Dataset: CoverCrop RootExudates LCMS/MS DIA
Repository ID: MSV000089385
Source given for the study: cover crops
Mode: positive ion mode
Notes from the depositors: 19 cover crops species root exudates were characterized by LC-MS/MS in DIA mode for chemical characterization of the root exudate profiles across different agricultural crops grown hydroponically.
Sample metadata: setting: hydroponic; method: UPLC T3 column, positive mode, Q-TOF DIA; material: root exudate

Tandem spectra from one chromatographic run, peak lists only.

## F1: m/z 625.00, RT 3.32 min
**high (over 30%)** 363.1631,349.1837,279.0941
**mid (5 to 30%)** 385.9739,377.1415,364.1666,357.0190,350.1876,221.0811,218.1543,204.9812,201.0475,195.0639,172.1125,150.0252,149.0239,120.0810,84.9603

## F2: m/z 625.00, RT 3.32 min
**high (over 30%)** 363.1633,349.1842,84.9599
**mid (5 to 30%)** 415.1045,385.9733,364.1669,357.0198,350.1859,279.0938,204.9818,201.0470,172.1127,149.0245,120.0813,91.0551,86.0971,77.0392,70.0654

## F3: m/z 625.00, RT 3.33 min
**high (over 30%)** 363.1626,349.1833
**mid (5 to 30%)** 415.1029,385.9718,377.1414,364.1668,357.0197,350.1856,279.0934,221.0817,220.9540,218.1539,204.9807,201.0474,172.1121,149.0239,120.0808,84.9599

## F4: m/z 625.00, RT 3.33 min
**high (over 30%)** 363.1628,349.1835
**mid (5 to 30%)** 415.1026,385.9718,364.1665,357.0197,350.1864,319.1382,279.0939,221.0814,218.1539,204.9812,201.0470,172.1126,149.0235,121.0882,120.0818,84.9603

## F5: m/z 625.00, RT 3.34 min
**high (over 30%)** 363.1624,349.1834
**mid (5 to 30%)** 415.1025,385.9715,365.1604,364.1650,357.0182,350.1872,279.0928,221.0813,218.1541,204.9808,201.0472,172.1125,120.0814,84.9596
**low (up to 5%)** 149.0236,121.0885

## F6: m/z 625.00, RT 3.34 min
**high (over 30%)** 349.1830
**mid (5 to 30%)** 363.1621,350.1865,279.0937,221.0811,218.1537,201.0469,172.1122,120.0806,84.9598
**low (up to 5%)** 387.1435,365.1565,364.1660,245.1358,204.9807,157.0897,149.0238,121.0890

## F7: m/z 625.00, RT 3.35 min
**high (over 30%)** 349.1834
**mid (5 to 30%)** 363.1629,350.1863,279.0938,221.0813,218.1544,201.0470,172.1126,120.0810,84.9601
**low (up to 5%)** 365.1575,364.1673,351.1876,245.1357,133.0859,121.0879,91.0546,89.0603

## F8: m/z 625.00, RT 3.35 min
**high (over 30%)** 349.1834
**mid (5 to 30%)** 363.1629,350.1875,279.0941,221.0815,218.1542,201.0468,121.0887,120.0813,84.9600
**low (up to 5%)** 365.1566,351.1888,349.3729,245.1359,195.0652,172.1121,133.0861,86.0969

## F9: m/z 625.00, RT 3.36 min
**high (over 30%)** 349.1835
**mid (5 to 30%)** 363.1629,350.1872,279.0933,218.1541,121.0886,84.9599
**low (up to 5%)** 521.1666,365.1570,351.1898,349.3729,305.1568,245.1353,221.0816,201.0465,195.0668,133.0857,120.0812

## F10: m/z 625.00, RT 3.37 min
**high (over 30%)** 349.1836
**mid (5 to 30%)** 363.1631,350.1871,218.1544,84.9600
**low (up to 5%)** 365.1572,351.1885,349.3729,279.0938,245.1372,221.0815,201.0468,195.0663,133.0863,121.0885,120.0814,89.0604

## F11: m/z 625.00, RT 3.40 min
**high (over 30%)** 349.1835
**mid (5 to 30%)** 363.1627,350.1877,218.1544,84.9602
**low (up to 5%)** 409.1090,365.1554,351.1895,349.3730,305.1584,279.0940,245.1362,201.0475,193.1332,133.0858,121.0882,120.0809,89.0600

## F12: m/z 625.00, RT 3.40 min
**high (over 30%)** 349.1835
**mid (5 to 30%)** 363.1628,350.1873,218.1542
**low (up to 5%)** 365.1563,364.1676,351.1896,349.3728,305.1569,279.0939,245.1364,201.0470,193.1336,133.0865,121.0887,120.0816,89.0600,84.9601

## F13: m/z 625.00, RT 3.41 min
**high (over 30%)** 349.1840
**mid (5 to 30%)** 363.1634,350.1876,218.1548
**low (up to 5%)** 365.1574,351.1902,349.3731,305.1577,279.0941,201.0472,193.1341,133.0863,121.0886,120.0809,89.0603,84.9602

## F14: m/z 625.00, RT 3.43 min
**high (over 30%)** 349.1838
**mid (5 to 30%)** 350.1877,279.0940,218.1547,201.0482,84.9602
**low (up to 5%)** 506.3307,394.2302,365.1556,351.1883,303.1425,245.1361,219.1573,195.0658,146.0966,133.0868,121.0887,120.0809

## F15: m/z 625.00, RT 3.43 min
**high (over 30%)** 349.1836,218.1546
**mid (5 to 30%)** 506.3301,394.2316,350.1869,311.0322,303.1411,279.0935,245.1357,221.0827,219.1568,201.0467,195.0657,161.1199,146.0966,121.0880,120.0814,84.9603

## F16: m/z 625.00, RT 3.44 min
**high (over 30%)** 349.1836,279.0942,218.1545,201.0472,84.9598
**mid (5 to 30%)** 506.3304,394.2310,311.0325,303.1425,275.1472,245.1355,221.0816,219.1566,195.0660,161.1200,146.0964,120.0812,91.0546

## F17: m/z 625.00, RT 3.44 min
**high (over 30%)** 279.0939,221.0813,218.1546,201.0472,195.0659,146.0967,84.9600
**mid (5 to 30%)** 506.3311,394.2317,349.1824,311.0331,303.1421,275.1467,247.0353,219.1556,213.0458,161.1199,120.0811

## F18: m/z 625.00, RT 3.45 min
**high (over 30%)** 311.0320,279.0949,221.0813,218.1544,201.0472,195.0656,146.0965,84.9602
**mid (5 to 30%)** 506.3309,394.2316,349.1844,303.1422,247.0345,219.1568,213.0457,161.1205,120.0812,91.0553

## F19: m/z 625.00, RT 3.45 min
**high (over 30%)** 279.0941,221.0820,218.1548,201.0472,195.0659,146.0967,84.9599
**mid (5 to 30%)** 506.3314,394.2314,311.0323,303.1416,275.1468,247.0340,219.1574,213.0473,161.1200,120.0813,91.0548

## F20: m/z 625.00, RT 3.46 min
**high (over 30%)** 394.2312,279.0936,218.1547,201.0472,195.0662,146.0962,84.9600
**mid (5 to 30%)** 506.3318,392.2151,311.0329,275.1476,247.0342,221.0820,219.1571,161.1198,120.0816,97.9696,91.0546

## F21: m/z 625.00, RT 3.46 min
**high (over 30%)** 394.2297,279.0945,218.1546,201.0470,195.0654,146.0965,84.9600
**mid (5 to 30%)** 506.3320,464.2274,392.2141,275.1473,221.0818,219.1567,215.1299,161.1197,160.1117,120.0812,91.0552

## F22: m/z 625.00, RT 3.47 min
**high (over 30%)** 394.2314,218.1544,195.0659,146.0967
**mid (5 to 30%)** 506.3314,464.2284,405.1562,392.2149,279.0946,275.1476,219.1555,215.1271,201.0467,161.1201,160.1122,120.0819,91.0546,84.9601

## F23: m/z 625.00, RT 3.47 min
**high (over 30%)** 218.1544,195.0656,146.0961
**mid (5 to 30%)** 506.3314,464.2279,407.1889,405.1553,394.2311,279.0936,275.1472,219.1573,201.0469,196.0688,161.1196,160.1125,120.0807,91.0545,84.9601

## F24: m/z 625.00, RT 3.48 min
**high (over 30%)** 218.1545,195.0660
**mid (5 to 30%)** 506.3314,464.2291,407.1897,405.1558,394.2313,279.0938,275.1473,219.1574,215.1285,201.0465,161.1198,160.1122,146.0967,120.0812,91.0546,84.9599

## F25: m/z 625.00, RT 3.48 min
**high (over 30%)** 394.2318,218.1541,195.0654
**mid (5 to 30%)** 506.3304,464.2283,407.1887,405.1556,279.0941,275.1467,221.0817,219.1561,215.1286,201.0470,161.1197,146.0957,120.0814,91.0548,84.9602

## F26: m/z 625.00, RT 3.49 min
**high (over 30%)** 506.3312,394.2310,279.0943,218.1541,201.0459,195.0657,84.9601
**mid (5 to 30%)** 464.2272,409.1881,407.1888,405.1562,303.1406,221.0816,215.1288,161.1205,146.0964,120.0812,91.0544

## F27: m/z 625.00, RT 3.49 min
**high (over 30%)** 506.3312,407.1886,394.2309,279.0945,221.0821,218.1542,201.0474,195.0656,120.0808,84.9599
**mid (5 to 30%)** 464.2279,409.1842,395.2347,303.1422,289.1627,215.1270,146.0960,91.0540

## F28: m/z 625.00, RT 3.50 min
**high (over 30%)** 506.3300,407.1884,394.2308,279.0939,195.0659,84.9599
**mid (5 to 30%)** 409.1830,395.2342,319.1704,303.1408,289.1619,221.0809,218.1545,215.1268,201.0467,120.0811,97.9693,91.0543

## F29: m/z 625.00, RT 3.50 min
**high (over 30%)** 407.1888,394.2312,279.0941,201.0473,195.0656,84.9599
**mid (5 to 30%)** 506.3311,433.2063,409.1848,395.2355,319.1730,303.1425,289.1621,221.0813,218.1546,215.1268,120.0814,91.0543

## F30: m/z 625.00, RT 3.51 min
**high (over 30%)** 506.3318,409.1843,407.1905,394.2319,279.0934,215.1265,201.0478,195.0665,91.0544,84.9602
**mid (5 to 30%)** 421.1708,395.2341,319.1740,303.1407,289.1627,287.1115,120.0812,95.0859

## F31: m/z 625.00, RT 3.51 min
**high (over 30%)** 506.3316,409.1841,407.1889,394.2306,289.1630,279.0941,215.1265,201.0475,195.0654,120.0813,91.0547,84.9598
**mid (5 to 30%)** 407.2630,395.2345,319.1725,303.1409,119.0495,95.0861

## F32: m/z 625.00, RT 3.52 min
**high (over 30%)** 506.3310,409.1846,407.1888,394.2312,319.1727,289.1618,279.0935,201.0472,195.0660,91.0546,84.9599
**mid (5 to 30%)** 421.1712,407.2622,303.1425,215.1253,120.0820,119.0493,95.0859

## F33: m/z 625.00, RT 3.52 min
**high (over 30%)** 506.3304,409.1852,407.1888,394.2316,279.0942,201.0474,195.0657,84.9600
**mid (5 to 30%)** 464.2287,421.1676,407.2631,319.1724,303.1413,289.1632,287.1104,215.1263,112.1124,91.0545

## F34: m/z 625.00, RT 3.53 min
**high (over 30%)** 407.1895,394.2304,195.0655
**mid (5 to 30%)** 506.3312,464.2271,409.1842,405.1552,319.1728,303.1425,289.1628,287.1097,279.0935,215.1265,201.0471,120.0815,112.1121,91.0549,84.9599

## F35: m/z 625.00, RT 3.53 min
**high (over 30%)** 409.1837,407.1884,394.2304,195.0654,84.9599
**mid (5 to 30%)** 506.3302,464.2282,405.1553,319.1715,303.1409,289.1619,287.1109,279.0936,215.1268,201.0469,196.0691,112.1127,91.0543

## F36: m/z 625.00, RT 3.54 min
**high (over 30%)** 506.3314,409.1837,407.1889,394.2310,289.1630,279.0938,215.1268,201.0473,195.0654,84.9598
**mid (5 to 30%)** 464.2270,433.2031,405.1552,319.1721,303.1424,287.1108,112.1121,91.0550

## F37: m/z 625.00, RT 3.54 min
**high (over 30%)** 506.3315,409.1845,407.1893,394.2310,289.1628,279.0942,215.1269,201.0476,195.0656,84.9600
**mid (5 to 30%)** 433.2050,408.1920,395.2342,393.2085,319.1719,303.1416,287.1108,112.1123

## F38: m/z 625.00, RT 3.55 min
**high (over 30%)** 506.3316,409.1844,407.1893,394.2306,393.2085,289.1621,215.1266,84.9600
**mid (5 to 30%)** 507.3338,433.2043,408.1924,395.2342,361.1488,319.1714,287.1107,279.0945,201.0474,112.1127

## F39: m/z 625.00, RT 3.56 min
**high (over 30%)** 506.3316,409.1838,407.1888,394.2305,393.2091,215.1266
**mid (5 to 30%)** 507.3348,410.1899,408.1934,395.2326,319.1705,289.1617,287.1108,279.0939,201.0471,172.1125,134.0602,84.9598

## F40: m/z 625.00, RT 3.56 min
**high (over 30%)** 506.3319,409.1841,407.1895,394.2296,393.2096,215.1270,84.9600
**mid (5 to 30%)** 507.3331,410.1889,408.1920,395.2313,319.1715,287.1102,279.0931,201.0470,172.1121,134.0599,112.1123

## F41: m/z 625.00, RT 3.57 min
**high (over 30%)** 506.3318,409.1848,407.1896,394.2273,393.2097,215.1267
**mid (5 to 30%)** 507.3369,410.1895,408.1939,395.2325,319.1711,279.0945,201.0471,172.1117,134.0606,112.1126,91.0549,84.9602

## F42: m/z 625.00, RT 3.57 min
**high (over 30%)** 506.3316,409.1846,407.1892,394.2238,393.2101
**mid (5 to 30%)** 507.3336,421.1674,410.1895,408.1937,279.0939,215.1268,201.0475,180.0817,172.1119,133.0866,120.0810,112.1130,84.9606

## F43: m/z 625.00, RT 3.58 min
**high (over 30%)** 407.1889,394.2212,393.2097
**mid (5 to 30%)** 507.3336,506.3314,410.1898,409.1845,408.1930,279.0948,215.1260,201.0472,180.0815,172.1121,84.9599
**low (up to 5%)** 421.1706,133.0865,112.1124,91.0547

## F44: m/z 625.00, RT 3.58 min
**high (over 30%)** 407.1892,393.2100
**mid (5 to 30%)** 506.3320,409.1851,408.1927,395.2234,394.2208,279.0944,215.1271,201.0473,180.0819,84.9602
**low (up to 5%)** 507.3356,410.1887,172.1120,133.0867,120.0812,112.1124

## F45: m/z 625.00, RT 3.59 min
**high (over 30%)** 394.2223,393.2101
**mid (5 to 30%)** 507.3347,506.3318,409.1855,407.1899,395.2249,279.0948,215.1273,201.0473,180.0814,84.9604
**low (up to 5%)** 408.1932,407.2620,172.1120,133.0861,120.0821,89.0602

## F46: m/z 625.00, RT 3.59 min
**high (over 30%)** 394.2229,393.2098
**mid (5 to 30%)** 507.3344,506.3318,407.1892,395.2261,279.0945,215.1273,201.0473,180.0815,84.9601
**low (up to 5%)** 409.1843,408.1938,407.2624,393.4109,172.1125,133.0863,89.0606

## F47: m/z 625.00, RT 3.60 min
**high (over 30%)** 394.2218,393.2100
**mid (5 to 30%)** 507.3350,506.3318,407.1896,215.1275,180.0813,84.9604
**low (up to 5%)** 409.1839,408.1942,407.2638,395.2256,393.4110,279.0940,201.0476,172.1128,133.0862,89.0601

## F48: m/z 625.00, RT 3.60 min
**high (over 30%)** 393.2095
**mid (5 to 30%)** 507.3340,506.3316,407.1882,394.2193,215.1269,180.0811,84.9600
**low (up to 5%)** 409.1836,395.2219,393.4105,279.0939,201.0472,172.1116,133.0864,89.0601

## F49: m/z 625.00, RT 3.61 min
**high (over 30%)** 393.2095
**mid (5 to 30%)** 506.3308,407.1888,394.2177,215.1267
**low (up to 5%)** 507.3342,409.1831,395.2201,393.4103,279.0945,201.0475,180.0814,133.0861,89.0604,84.9602

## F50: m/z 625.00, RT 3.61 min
**high (over 30%)** 393.2097
**mid (5 to 30%)** 506.3316,407.1885,394.2168,84.9602
**low (up to 5%)** 507.3345,409.1832,408.1942,395.2187,393.4107,362.2422,279.0935,215.1271,201.0473,180.0827,133.0869,89.0601

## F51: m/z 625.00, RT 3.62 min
**high (over 30%)** 393.2096
**mid (5 to 30%)** 507.3346,506.3311,407.1879,394.2163
**low (up to 5%)** 409.1834,395.2182,393.4104,362.2422,279.0931,215.1270,201.0479,133.0861,89.0605,84.9600

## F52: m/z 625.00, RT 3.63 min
**high (over 30%)** 393.2097
**mid (5 to 30%)** 507.3351,506.3317,407.1885,394.2178
**low (up to 5%)** 409.1827,395.2191,393.4108,362.2416,279.0938,201.0471,184.0742,133.0868,89.0600,84.9602

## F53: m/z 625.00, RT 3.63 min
**high (over 30%)** 393.2095
**mid (5 to 30%)** 506.3313,407.1885,394.2192
**low (up to 5%)** 507.3349,409.1832,395.2202,393.4103,362.2419,279.0934,201.0470,184.0735,133.0858,104.1073,89.0601,84.9602

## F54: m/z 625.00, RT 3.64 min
**high (over 30%)** 393.2092
**mid (5 to 30%)** 407.1890,394.2187
**low (up to 5%)** 506.3317,409.1829,395.2142,349.1834,279.0933,201.0472,184.0735,133.0861,104.1072,89.0600,84.9601

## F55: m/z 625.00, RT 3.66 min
**high (over 30%)** 393.2097
**mid (5 to 30%)** 506.3317,407.1881,394.2138,362.2410,289.1625,279.0942,201.0466,84.9599
**low (up to 5%)** 507.3336,409.1821,395.2154,303.1417,301.1256,273.1318,133.0864,120.0808,91.0546

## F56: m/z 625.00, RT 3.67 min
**high (over 30%)** 506.3313,393.2094
**mid (5 to 30%)** 507.3349,439.1580,409.1104,407.1901,394.2140,362.2411,347.1681,303.1419,289.1623,279.0939,273.1302,201.0475,166.0544,120.0814,91.0545,84.9597

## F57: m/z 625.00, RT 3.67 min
**high (over 30%)** 506.3321,393.2096,362.2416,303.1410,289.1625,279.0947,273.1305,201.0474,91.0544,84.9601
**mid (5 to 30%)** 507.3342,439.1577,394.2162,347.1665,301.1257,166.0549,120.0807,97.9693

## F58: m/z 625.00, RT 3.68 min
**high (over 30%)** 506.3315,439.1574,393.2087,303.1416,289.1622,279.0942,273.1318,201.0471,91.0546,84.9600
**mid (5 to 30%)** 507.3355,409.1112,347.1676,301.1240,210.0452,166.0547,120.0810,97.9694

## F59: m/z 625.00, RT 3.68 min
**high (over 30%)** 506.3310,439.1579,289.1628,279.0942,273.1312,201.0473,91.0549,84.9598
**mid (5 to 30%)** 507.3334,493.2994,393.2078,347.1687,303.1414,301.1255,216.0628,210.0439,166.0550,120.0810

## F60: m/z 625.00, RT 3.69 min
**high (over 30%)** 506.3312,289.1624,84.9601
**mid (5 to 30%)** 507.3350,493.3010,439.1579,409.1105,393.2053,347.1677,303.1415,301.1260,279.0941,273.1320,210.0439,201.0471,166.0540,120.0807,91.0545
